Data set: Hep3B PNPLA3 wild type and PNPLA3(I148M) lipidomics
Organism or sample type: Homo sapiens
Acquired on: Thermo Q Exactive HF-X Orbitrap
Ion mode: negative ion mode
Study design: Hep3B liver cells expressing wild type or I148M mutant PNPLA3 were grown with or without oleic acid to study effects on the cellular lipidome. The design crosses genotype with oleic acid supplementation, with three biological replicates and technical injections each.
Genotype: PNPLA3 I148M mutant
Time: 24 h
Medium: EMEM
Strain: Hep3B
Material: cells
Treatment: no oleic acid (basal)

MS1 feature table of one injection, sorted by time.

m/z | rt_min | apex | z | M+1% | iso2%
685.5894 | 14.12 | 1.8e5 | 1 | 37 | -
859.5832 | 14.12 | 1.3e5 | 1 | 57 | -
998.5332 | 14.12 | 9.7e4 | 1 | 42 | -
924.5292 | 14.12 | 9.7e4 | 1 | 48 | -
657.4746 | 14.12 | 5.1e4 | - | - | -
742.6318 | 14.12 | 5.1e4 | - | - | -
1126.7468 | 14.12 | 4.8e4 | - | - | -
714.5438 | 14.12 | 4.5e4 | - | - | -
662.5733 | 14.14 | 2.3e5 | 1 | 43 | -
730.5646 | 14.14 | 1.9e5 | 1 | 46 | -
930.5463 | 14.14 | 1.6e5 | 1 | 58 | 17
811.5818 | 14.14 | 8.8e4 | - | - | -
715.6132 | 14.14 | 7.6e4 | 1 | 34 | -
918.6158 | 14.14 | 7.2e4 | 1 | 32 | -
1291.8252 | 14.14 | 6.1e4 | 1 | 78 | -
913.5786 | 14.14 | 5.0e4 | - | - | -
735.5823 | 14.15 | 1.4e5 | - | - | -
233.9302 | 14.15 | 6.5e4 | - | - | -
202.9284 | 14.15 | 4.9e4 | - | - | -
547.2972 | 14.15 | 4.6e4 | - | - | -
816.6142 | 14.17 | 1.3e5 | - | - | -
752.5612 | 14.17 | 9.5e4 | - | - | -
1465.8346 | 14.17 | 7.5e4 | 1 | 69 | -
665.6213 | 14.17 | 5.2e4 | - | - | -
853.5259 | 14.17 | 4.9e4 | - | - | -
768.9376 | 14.17 | 4.7e4 | - | - | -
239.1286 | 14.17 | 4.0e4 | - | - | -
904.5304 | 14.18 | 2.6e5 | 1 | 59 | -
898.5140 | 14.18 | 1.5e5 | 1 | 54 | -
972.5176 | 14.18 | 1.1e5 | 1 | 85 | -
932.6388 | 14.18 | 9.0e4 | - | - | -
966.5005 | 14.18 | 8.2e4 | 1 | 58 | -
763.6046 | 14.18 | 7.7e4 | - | - | -
882.5432 | 14.18 | 7.2e4 | 1 | 53 | -
1040.5048 | 14.18 | 6.0e4 | 1 | 56 | -
852.5193 | 14.18 | 5.4e4 | - | - | -
1538.1146 | 14.18 | 4.4e4 | 1 | 141 | -
234.9292 | 14.18 | 4.3e4 | - | - | -
294.9523 | 14.18 | 4.2e4 | - | - | -
777.6338 | 14.20 | 1.9e5 | - | - | -
1034.4869 | 14.20 | 4.7e4 | 1 | 82 | -
720.5900 | 14.20 | 3.9e4 | - | - | -
826.5155 | 14.20 | 3.8e4 | - | - | -
1164.7622 | 14.22 | 2.7e5 | 1 | 77 | 43
865.5793 | 14.22 | 1.9e5 | - | - | -
750.5292 | 14.22 | 9.0e4 | 1 | 39 | -
1351.8451 | 14.22 | 8.5e4 | 1 | 79 | 42
817.6175 | 14.22 | 6.4e4 | - | - | -
407.1686 | 14.22 | 6.4e4 | - | - | -
595.3253 | 14.22 | 3.8e4 | - | - | -
769.6236 | 14.23 | 1.3e5 | - | - | -
1464.8913 | 14.23 | 9.6e4 | 1 | 58 | -
647.4654 | 14.23 | 7.5e4 | 1 | 49 | -
1024.6610 | 14.24 | 1.7e5 | 1 | 63 | 22
991.6580 | 14.24 | 7.6e4 | 1 | 64 | -
933.6429 | 14.24 | 7.1e4 | - | - | -
965.6218 | 14.24 | 5.4e4 | - | - | -
653.5481 | 14.24 | 5.2e4 | - | - | -
551.5411 | 14.24 | 3.9e4 | - | - | -
844.6070 | 14.26 | 3.9e5 | 1 | 55 | 69
840.6129 | 14.26 | 2.7e5 | 1 | 45 | -
897.6312 | 14.26 | 2.5e5 | - | - | -
590.5517 | 14.26 | 8.5e4 | - | - | -
626.5280 | 14.26 | 7.5e4 | - | - | -
826.6408 | 14.27 | 2.6e5 | 1 | 46 | 29
1196.7869 | 14.27 | 1.3e5 | 1 | 72 | -
824.5426 | 14.27 | 1.1e5 | 1 | 55 | -
1030.5524 | 14.27 | 9.6e4 | - | - | -
510.4971 | 14.27 | 5.2e4 | - | - | -
269.2123 | 14.27 | 4.4e4 | - | - | -
723.4964 | 14.27 | 4.1e4 | - | - | -
934.6544 | 14.29 | 1.5e5 | 1 | 51 | -
1367.8398 | 14.29 | 8.9e4 | 1 | 93 | -
784.5799 | 14.29 | 5.1e4 | - | - | -
939.6041 | 14.29 | 5.0e4 | - | - | -
969.5857 | 14.30 | 1.7e5 | - | - | -
898.6345 | 14.30 | 1.2e5 | 1 | 28 | -
1468.8864 | 14.30 | 7.3e4 | 1 | 78 | -
1037.5729 | 14.30 | 6.9e4 | - | - | -
744.6154 | 14.30 | 6.5e4 | - | - | -
867.6322 | 14.30 | 6.4e4 | - | - | -
886.5584 | 14.30 | 5.6e4 | - | - | -
995.6000 | 14.32 | 7.2e4 | - | - | -
699.4962 | 14.32 | 5.5e4 | - | - | -
1104.5570 | 14.32 | 5.0e4 | - | - | -
230.9858 | 14.32 | 3.9e4 | - | - | -
1098.5394 | 14.32 | 3.8e4 | - | - | -
908.6387 | 14.33 | 3.8e5 | 1 | 56 | -
871.6174 | 14.33 | 2.8e5 | 1 | 47 | -
888.5736 | 14.33 | 2.4e5 | 1 | 64 | 23
946.5870 | 14.33 | 1.0e5 | - | - | -
943.6274 | 14.33 | 9.4e4 | 1 | 57 | -
1608.1915 | 14.33 | 8.2e4 | - | - | -
1592.2439 | 14.33 | 4.2e4 | - | - | -
743.6044 | 14.35 | 1.7e5 | - | - | -
214.1345 | 14.35 | 1.5e5 | - | - | -
866.6281 | 14.35 | 1.3e5 | - | - | -
832.5330 | 14.35 | 1.2e5 | - | - | -
812.5852 | 14.35 | 4.9e4 | - | - | -
583.5302 | 14.35 | 4.6e4 | - | - | -
965.6417 | 14.36 | 2.3e5 | 1 | 67 | 29
906.6228 | 14.36 | 1.1e5 | - | - | -
994.5975 | 14.36 | 9.9e4 | - | - | -
833.1688 | 14.36 | 4.4e4 | - | - | -
214.4140 | 14.38 | 1.9e5 | - | - | -
1261.8135 | 14.38 | 1.8e5 | 1 | 87 | 34
799.6082 | 14.38 | 1.4e5 | - | - | -
786.5267 | 14.38 | 1.4e5 | - | - | -
1265.8097 | 14.38 | 1.3e5 | 1 | 70 | -
928.6168 | 14.38 | 1.2e5 | - | - | -
942.5691 | 14.38 | 1.1e5 | - | - | -
832.1762 | 14.38 | 8.4e4 | - | - | -
968.5248 | 14.38 | 5.9e4 | - | - | -
674.4849 | 14.38 | 5.8e4 | - | - | -
212.9787 | 14.39 | 3.0e5 | - | - | -
906.5457 | 14.39 | 1.5e5 | - | - | -
900.5300 | 14.39 | 1.3e5 | - | - | -
963.5681 | 14.39 | 1.2e5 | - | - | -
688.5890 | 14.39 | 1.2e5 | 1 | 56 | -
1584.1928 | 14.39 | 1.1e5 | - | - | -
936.5510 | 14.39 | 8.6e4 | - | - | -
719.5787 | 14.39 | 6.5e4 | - | - | -
829.5955 | 14.39 | 5.9e4 | - | - | -
302.8314 | 14.39 | 4.7e4 | - | - | -
988.5802 | 14.41 | 7.9e4 | - | - | -
767.6080 | 14.41 | 7.5e4 | - | - | -
1558.1765 | 14.42 | 2.3e5 | - | - | -
1594.1981 | 14.42 | 1.2e5 | 1 | 129 | 67
849.5979 | 14.42 | 1.2e5 | - | - | -
1646.2328 | 14.42 | 1.1e5 | 1 | 111 | 86
884.5576 | 14.42 | 8.0e4 | - | - | -
662.5731 | 14.42 | 7.2e4 | - | - | -
795.6363 | 14.43 | 3.1e5 | - | - | -
832.5150 | 14.43 | 2.3e5 | - | - | -
1620.2136 | 14.43 | 1.8e5 | 1 | 107 | 59
832.1540 | 14.43 | 9.4e4 | - | - | -
1516.1302 | 14.45 | 1.3e5 | 1 | 101 | -
839.6536 | 14.45 | 1.1e5 | - | - | -
916.6092 | 14.45 | 1.0e5 | - | - | -
825.6493 | 14.45 | 9.5e4 | - | - | -
208.1570 | 14.45 | 7.7e4 | - | - | -
1643.2686 | 14.45 | 7.5e4 | 1 | 136 | -
397.3687 | 14.45 | 7.1e4 | - | - | -
1559.1814 | 14.47 | 2.6e5 | 1 | 42 | -
214.4173 | 14.47 | 2.2e5 | - | - | -
1555.2147 | 14.47 | 1.5e5 | 1 | 64 | -
859.5475 | 14.47 | 1.2e5 | - | - | -
862.6365 | 14.47 | 5.4e4 | - | - | -
962.5655 | 14.48 | 2.4e5 | - | - | -
744.9165 | 14.48 | 1.9e5 | - | - | -
1506.1465 | 14.48 | 1.7e5 | 1 | 93 | 44
738.6717 | 14.48 | 1.5e5 | - | - | -
750.5106 | 14.48 | 1.4e5 | - | - | -
1138.7457 | 14.48 | 1.2e5 | - | - | -
920.6445 | 14.48 | 1.2e5 | - | - | -
1600.1485 | 14.48 | 1.0e5 | 1 | 110 | -
833.0357 | 14.48 | 9.5e4 | - | - | -
751.5284 | 14.48 | 8.9e4 | - | - | -
925.6538 | 14.48 | 7.1e4 | - | - | -
281.2485 | 14.48 | 5.7e4 | - | - | -
744.9331 | 14.49 | 1.8e5 | 1 | 45 | -
796.6428 | 14.49 | 1.5e5 | - | - | -
828.5168 | 14.49 | 1.5e5 | - | - | -
948.5167 | 14.49 | 1.2e5 | - | - | -
910.6436 | 14.49 | 1.1e5 | - | - | -
1512.0963 | 14.49 | 1.1e5 | 1 | 112 | -
833.0621 | 14.49 | 8.8e4 | - | - | -
208.4077 | 14.49 | 4.7e4 | - | - | -
858.5453 | 14.51 | 2.3e5 | - | - | -
744.1780 | 14.51 | 1.8e5 | 1 | 50 | -
942.5004 | 14.51 | 1.4e5 | 1 | 54 | -
206.9722 | 14.51 | 1.3e5 | - | - | -
208.1518 | 14.51 | 8.7e4 | - | - | -
727.6476 | 14.51 | 7.7e4 | - | - | -
1007.8975 | 14.51 | 6.1e4 | - | - | -
850.6004 | 14.51 | 5.7e4 | - | - | -
1618.2563 | 14.51 | 4.9e4 | - | - | -
680.5454 | 14.52 | 1.2e5 | - | - | -
612.5582 | 14.52 | 1.2e5 | - | - | -
860.5841 | 14.52 | 8.1e4 | - | - | -
714.5433 | 14.52 | 7.9e4 | - | - | -
876.5841 | 14.52 | 7.6e4 | - | - | -
1095.8525 | 14.54 | 1.9e5 | - | - | -
889.5779 | 14.54 | 1.2e5 | - | - | -
868.6107 | 14.54 | 8.5e4 | - | - | -
1336.8557 | 14.54 | 8.0e4 | - | - | -
903.6038 | 14.54 | 7.8e4 | - | - | -
760.5139 | 14.54 | 5.5e4 | - | - | -
297.1621 | 14.54 | 5.1e4 | - | - | -
777.5624 | 14.55 | 2.3e5 | - | - | -
694.5997 | 14.55 | 1.8e5 | - | - | -
1449.8421 | 14.55 | 1.2e5 | 1 | 72 | -
763.5917 | 14.55 | 7.9e4 | - | - | -
1097.8606 | 14.55 | 5.7e4 | - | - | -
943.5710 | 14.55 | 5.4e4 | - | - | -
900.5414 | 14.55 | 4.2e4 | - | - | -
916.5692 | 14.57 | 1.1e5 | - | - | -
824.5810 | 14.57 | 6.3e4 | - | - | -
1075.8853 | 14.57 | 4.6e4 | - | - | -
1262.7599 | 14.58 | 1.7e5 | 1 | 56 | -
